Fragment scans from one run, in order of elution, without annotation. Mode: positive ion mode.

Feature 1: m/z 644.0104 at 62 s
644.009  100, 213.125  19, 602.033  15, 604.015  15, 429.743  14, 555.964  11,
599.941  10, 538.127  9, 582.035  9, 505.764  8, 619.957  7, 641.322  6,
433.978  6, 622.023  6

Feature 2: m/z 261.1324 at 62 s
261.133  100, 96.068  16, 143.983  14, 175.134  13, 98.963  11, 109.993  11,
175.090  10, 178.856  10, 185.075  8, 155.061  7, 189.877  7, 244.133  7

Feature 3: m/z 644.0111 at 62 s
644.015  100, 603.024  40, 602.010  36, 455.993  13, 448.830  13, 274.107  13,
213.121  12, 393.953  12, 156.030  11, 519.027  11, 413.983  10, 604.017  10,
637.976  10, 253.160  10

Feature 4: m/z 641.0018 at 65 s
602.028  100, 622.011  13, 603.013  12, 297.093  11, 641.009  10, 540.962  10,
581.246  10, 583.009  9, 264.142  9, 310.143  8, 319.987  8, 581.933  8,
349.298  7, 339.171  7

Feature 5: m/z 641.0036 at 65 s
602.030  100, 366.063  20, 430.180  17, 540.043  14, 582.017  13, 393.979  12,
603.016  12, 199.056  11, 168.004  11, 323.881  10, 308.947  10, 621.986  10,
565.245  9, 416.805  9

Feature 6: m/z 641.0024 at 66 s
602.017  100, 620.001  62, 540.013  38, 213.104  35, 603.034  31, 603.688  30,
290.926  27, 352.025  27, 489.082  27, 507.812  26, 582.042  26, 518.009  25,
542.039  25, 550.921  24

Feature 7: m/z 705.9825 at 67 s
705.990  100, 602.021  94, 644.004  39, 199.056  24, 685.963  23, 582.026  23,
665.964  21, 500.692  15, 562.008  14, 640.010  14, 567.149  13, 340.213  12,
458.000  12, 438.474  11

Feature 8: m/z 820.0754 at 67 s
199.054  100, 200.049  33, 201.021  14, 695.964  10, 622.037  9, 531.807  7,
600.002  7, 623.023  6, 705.974  6, 659.987  6, 582.966  6, 662.005  6,
412.937  6, 457.952  6

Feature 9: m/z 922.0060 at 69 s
922.007  100, 189.050  16, 233.883  16, 571.975  16, 697.997  16, 767.065  14,
719.571  14, 722.092  13, 660.186  13, 771.122  12, 258.119  11, 501.094  11,
508.743  10, 601.267  10

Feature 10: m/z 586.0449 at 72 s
558.022  100, 351.960  31, 181.101  22, 400.780  17, 234.887  17, 147.077  16,
410.188  16, 498.971  16, 476.004  15, 559.024  15, 269.943  15, 393.969  14,
540.024  14, 346.100  13

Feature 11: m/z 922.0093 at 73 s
922.009  100, 644.015  15, 228.071  15, 509.593  11, 273.090  10, 539.945  10,
467.074  9, 514.736  9, 847.615  9, 711.906  9, 637.859  8, 644.789  8,
298.120  8, 479.717  8

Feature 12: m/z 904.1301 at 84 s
644.014  100, 283.099  33, 645.014  20, 284.091  17, 370.748  16, 551.859  14,
167.080  14, 281.194  13, 580.729  12, 480.073  12, 456.879  11, 602.018  11,
622.041  11, 900.053  11

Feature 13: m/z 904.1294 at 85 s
644.009  100, 283.106  22, 645.009  20, 283.155  16, 616.029  11, 580.163  8,
587.945  8, 542.562  6, 644.139  6, 747.919  6, 696.000  6, 610.887  6,
712.947  6, 714.846  5

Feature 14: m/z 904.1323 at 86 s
644.013  100, 283.105  51, 645.025  41, 643.959  15, 491.100  12, 549.045  12,
282.216  10, 286.172  10, 525.107  9, 705.955  9, 409.109  8, 301.224  8,
281.234  7, 488.860  7

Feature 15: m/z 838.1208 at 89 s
622.034  100, 144.083  13, 623.036  11, 217.096  9, 250.937  8, 622.962  8,
705.989  8, 599.979  7, 621.961  7, 264.781  7, 174.996  6, 730.912  6,
581.045  6, 546.190  6

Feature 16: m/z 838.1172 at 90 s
622.027  100, 217.097  22, 144.079  20, 623.025  15, 624.027  5, 644.016  5,
621.934  4, 623.088  4, 145.085  3, 643.976  3, 171.102  3, 610.540  3,
385.206  2, 412.161  2

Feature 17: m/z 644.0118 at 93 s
644.015  100, 602.021  100, 603.023  23, 518.012  17, 258.920  15, 639.954  14,
519.014  14, 522.036  14, 335.094  13, 426.904  13, 562.004  13, 637.988  11,
215.048  11, 267.022  10

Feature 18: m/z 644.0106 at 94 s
602.016  100, 603.017  29, 210.990  19, 640.045  18, 371.966  17, 599.971  17,
416.129  16, 402.204  15, 513.228  15, 538.955  14, 559.011  14, 640.927  14,
582.014  13, 240.916  13

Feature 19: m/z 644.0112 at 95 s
644.015  100, 602.030  31, 603.029  11, 381.134  10, 561.884  10, 529.956  9,
252.803  9, 456.006  8, 563.913  8, 542.017  8, 289.052  8, 566.166  7,
384.852  7, 213.120  7

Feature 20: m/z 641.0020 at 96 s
602.025  100, 640.997  16, 532.762  14, 603.040  12, 523.882  12, 320.988  11,
249.154  10, 624.005  9, 259.134  9, 562.010  9, 444.204  9, 455.275  9,
261.066  8, 582.006  8

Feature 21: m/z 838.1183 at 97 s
622.032  100, 644.012  23, 623.030  20, 217.096  19, 144.081  11, 218.103  6,
742.732  4, 144.059  4, 145.085  3, 297.909  3, 415.972  3, 540.017  3,
359.153  3, 546.787  3

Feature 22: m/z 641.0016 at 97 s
602.024  100, 601.969  46, 274.938  42, 220.116  42, 290.990  40, 324.851  40,
288.985  38, 582.310  37, 433.055  34, 246.903  33, 637.261  30, 561.947  29,
518.011  28, 542.028  28

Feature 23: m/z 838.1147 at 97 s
622.028  100, 644.013  63, 623.027  12, 144.078  10, 217.101  9, 389.069  7,
218.112  6, 216.870  5, 384.898  5, 631.726  4, 348.972  4, 433.973  4,
545.062  4, 217.960  4

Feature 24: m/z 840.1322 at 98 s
644.016  100, 622.035  74, 623.033  21, 217.095  18, 645.012  14, 144.080  10,
284.817  10, 218.122  10, 239.056  10, 611.106  10, 549.630  9, 419.684  8,
426.181  8, 545.862  8

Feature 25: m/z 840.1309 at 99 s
644.012  100, 622.026  79, 144.081  43, 623.038  20, 645.031  19, 217.099  16,
540.004  13, 222.940  11, 231.132  11, 542.798  11, 388.050  10, 217.047  10,
476.014  9, 541.003  8

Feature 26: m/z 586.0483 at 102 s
558.013  100, 475.994  24, 99.985  21, 331.946  19, 229.020  17, 290.928  15,
273.091  14, 166.057  14, 191.948  14, 431.230  14, 557.953  14, 509.986  13,
547.086  12, 288.936  12

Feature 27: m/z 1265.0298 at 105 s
644.001  100, 586.378  14, 702.921  11, 861.102  10, 721.456  10, 450.990  9,
156.990  9, 624.945  8, 645.002  8, 878.591  8, 388.792  8, 549.666  8,
806.945  8, 643.933  8

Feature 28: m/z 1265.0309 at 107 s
644.021  100, 645.021  19, 1057.580  13, 336.988  12, 878.165  12, 266.082  10,
783.032  10, 625.570  10, 1034.556  10, 665.764  10, 944.806  10, 923.797  9,
957.644  9, 1081.073  8

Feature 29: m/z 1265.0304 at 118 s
644.006  100, 645.028  14, 643.909  13, 606.085  12, 968.634  11, 643.790  11,
690.684  10, 644.989  10, 572.947  9, 1072.629  8, 1089.453  8, 849.256  5,
173.084  5, 900.517  5

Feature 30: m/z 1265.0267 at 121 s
644.008  100, 645.010  26, 644.056  11, 210.891  10, 771.626  9, 848.515  9,
1221.987  8, 643.959  7, 1169.698  7, 503.924  5, 520.700  5, 1213.507  5,
869.662  5, 646.012  4

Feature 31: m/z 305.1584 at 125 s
305.157  100, 197.131  8, 186.045  8, 253.076  7, 300.128  5, 149.092  5,
246.221  5, 149.137  2

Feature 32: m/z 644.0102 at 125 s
644.010  100, 602.016  51, 582.019  26, 530.192  14, 493.002  12, 241.062  12,
456.995  11, 517.968  11, 319.993  11, 640.996  10, 215.002  10, 455.989  10,
527.279  10, 434.984  10

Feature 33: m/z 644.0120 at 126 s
644.011  100, 602.021  61, 639.972  32, 538.008  27, 518.014  24, 390.796  17,
561.997  17, 269.197  16, 343.894  16, 226.862  14, 484.012  14, 602.083  13,
637.955  13, 233.001  13

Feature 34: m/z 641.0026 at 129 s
602.018  100, 498.009  18, 641.010  16, 540.026  16, 603.014  16, 582.008  14,
518.020  11, 604.025  10, 187.108  10, 313.891  9, 601.901  8, 480.975  8,
630.988  8, 347.014  7

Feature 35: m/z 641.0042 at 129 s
602.026  100, 603.036  73, 582.024  23, 102.992  21, 214.124  19, 604.052  17,
601.900  16, 521.992  15, 553.187  15, 601.958  15, 539.991  13, 581.964  13,
540.031  13, 547.046  13

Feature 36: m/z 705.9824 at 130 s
644.012  100, 602.026  80, 705.979  77, 685.999  26, 141.978  15, 558.192  13,
603.036  12, 418.110  11, 488.091  11, 694.992  11, 582.017  11, 521.065  10,
622.040  10, 455.995  10

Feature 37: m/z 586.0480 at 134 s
558.009  100, 586.047  27, 475.994  23, 325.192  18, 411.172  17, 158.978  16,
391.950  15, 169.137  15, 455.978  15, 504.178  13, 391.917  12, 229.030  12,
296.893  12, 207.967  12

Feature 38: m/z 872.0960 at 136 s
644.011  100, 316.146  15, 214.920  13, 729.559  13, 622.032  12, 380.095  11,
251.086  10, 419.900  10, 354.813  10, 818.877  9, 251.023  9, 645.024  9,
712.649  8, 358.124  7

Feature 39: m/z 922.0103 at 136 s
922.003  100, 657.085  19, 694.266  18, 729.110  16, 622.005  14, 255.951  14,
300.950  14, 624.979  14, 561.020  13, 714.974  12, 515.063  12, 303.079  11,
711.945  11, 608.023  10

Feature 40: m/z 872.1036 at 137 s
644.002  100, 251.081  34, 645.006  18, 220.930  14, 253.094  10, 621.995  10,
549.061  8, 578.756  8, 452.055  8, 592.008  7, 742.677  7, 573.097  7,
831.025  7, 462.947  7

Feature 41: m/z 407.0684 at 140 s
215.030  100, 216.034  13, 217.024  13, 129.101  6, 343.202  3, 125.999  3,
350.193  2, 386.007  2, 143.988  2

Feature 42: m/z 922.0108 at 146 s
922.004  100, 780.919  17, 578.778  16, 823.094  15, 232.993  14, 331.966  13,
606.103  13, 622.027  13, 623.036  12, 621.992  12, 813.038  12, 164.932  12,
556.974  12, 514.941  11

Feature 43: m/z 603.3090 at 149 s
244.130  100, 197.141  17, 147.081  14, 459.210  13, 264.149  10, 262.120  9,
244.041  9, 244.096  8, 245.133  8, 464.824  8, 403.805  8, 407.183  8,
203.105  7, 345.205  7

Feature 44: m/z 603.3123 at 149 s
244.132  100, 197.129  31, 131.078  19, 603.316  18, 269.166  17, 147.076  17,
390.199  17, 246.142  16, 364.128  15, 330.169  15, 170.138  15, 227.141  14,
288.994  14, 178.999  13

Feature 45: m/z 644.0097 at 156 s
602.022  100, 644.008  70, 583.013  17, 307.016  17, 168.117  17, 538.003  15,
459.976  14, 374.026  14, 604.047  13, 327.159  13, 445.126  12, 605.163  12,
353.063  12, 365.068  12

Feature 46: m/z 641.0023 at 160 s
602.019  100, 327.169  23, 314.167  19, 212.104  16, 414.161  13, 641.010  12,
116.068  12, 603.019  11, 622.094  10, 452.186  10, 595.245  10, 420.840  10,
455.652  10, 512.201  10

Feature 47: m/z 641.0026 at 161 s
602.020  100, 327.170  71, 640.996  25, 212.106  18, 447.246  18, 622.049  17,
433.162  17, 529.102  16, 133.111  15, 637.998  14, 478.055  13, 526.271  13,
430.125  12, 282.924  12

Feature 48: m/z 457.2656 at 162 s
229.154  100, 201.122  15, 289.133  13, 216.148  10, 231.156  9, 131.086  9,
183.150  8, 183.120  8, 368.243  8, 130.053  8, 285.187  7, 230.152  7,
206.143  7, 195.118  6

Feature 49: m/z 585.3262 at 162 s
226.119  100, 486.252  88, 558.017  72, 585.322  70, 197.132  41, 487.250  33,
415.251  28, 460.302  27, 559.007  25, 476.004  24, 326.187  23, 461.323  21,
183.156  20, 469.227  20

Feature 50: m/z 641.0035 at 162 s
602.028  100, 404.161  26, 603.021  22, 425.436  21, 306.910  19, 183.156  16,
300.133  16, 603.176  16, 446.122  16, 131.961  16, 482.244  16, 230.071  15,
548.922  15, 511.762  15

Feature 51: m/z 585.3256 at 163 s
226.120  100, 486.257  61, 558.019  39, 339.204  37, 198.125  33, 585.325  30,
410.282  25, 197.136  23, 325.194  23, 487.264  23, 460.317  22, 115.089  21,
415.257  20, 258.111  19

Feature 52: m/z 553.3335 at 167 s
244.128  100, 553.333  35, 211.143  32, 147.076  31, 183.149  30, 245.133  19,
183.052  16, 207.080  15, 298.116  12, 246.924  12, 225.090  12, 331.020  11,
310.218  11, 115.092  11

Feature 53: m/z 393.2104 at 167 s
393.209  100, 373.966  9, 114.022  8, 334.168  8, 329.099  8, 149.029  7,
352.165  7, 367.685  7, 309.201  7, 309.030  7, 323.144  6, 290.982  6,
389.159  6, 186.961  6

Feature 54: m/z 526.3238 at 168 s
211.147  100, 197.128  81, 312.194  78, 169.134  73, 413.233  60, 217.122  52,
183.150  43, 116.073  38, 218.122  29, 411.254  25, 99.067  21, 212.140  20,
185.102  19, 238.119  18

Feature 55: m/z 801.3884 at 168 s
213.124  100, 427.215  37, 314.172  20, 214.131  19, 215.136  12, 326.178  8,
294.218  6, 672.084  6, 632.548  6, 799.302  6, 525.269  6, 182.095  6,
356.223  6, 549.749  6

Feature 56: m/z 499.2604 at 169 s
474.211  100, 314.173  99, 217.119  92, 363.180  41, 346.155  32, 110.070  24,
218.129  21, 475.203  18, 116.112  18, 191.080  14, 476.214  14, 446.201  13,
347.150  12, 364.176  12

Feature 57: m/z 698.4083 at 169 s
211.150  100, 528.303  60, 312.191  50, 268.172  44, 183.153  44, 217.122  37,
529.306  26, 318.159  24, 383.234  21, 319.151  19, 409.297  16, 537.209  15,
276.964  14, 256.189  14

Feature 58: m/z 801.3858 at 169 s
213.125  100, 427.241  18, 399.217  15, 616.232  9, 523.180  9, 351.894  9,
518.247  9, 638.209  9, 622.142  8, 214.125  8, 334.122  8, 646.710  8,
310.168  8, 473.015  8

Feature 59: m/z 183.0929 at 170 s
183.093  100, 115.056  13, 168.071  7, 142.064  7, 116.058  3, 181.077  3,
141.061  2, 115.030  2, 95.975  1, 131.061  1, 97.967  1, 119.952  1,
177.045  1, 125.025  1

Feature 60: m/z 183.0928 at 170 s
183.094  100, 115.056  19, 168.070  7, 142.068  6, 116.060  2, 156.087  1,
167.065  1, 181.071  1, 113.966  1, 140.046  1, 109.067  1, 97.969  1

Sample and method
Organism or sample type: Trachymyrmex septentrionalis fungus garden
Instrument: maXis
Preparation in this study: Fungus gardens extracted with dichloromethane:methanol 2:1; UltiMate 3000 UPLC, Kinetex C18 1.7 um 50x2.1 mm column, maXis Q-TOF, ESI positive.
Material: fungus garden
Method: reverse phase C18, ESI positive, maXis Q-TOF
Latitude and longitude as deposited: 34.68 N, 78.60 W
Extract: dichloromethane-methanol 2:1
Title: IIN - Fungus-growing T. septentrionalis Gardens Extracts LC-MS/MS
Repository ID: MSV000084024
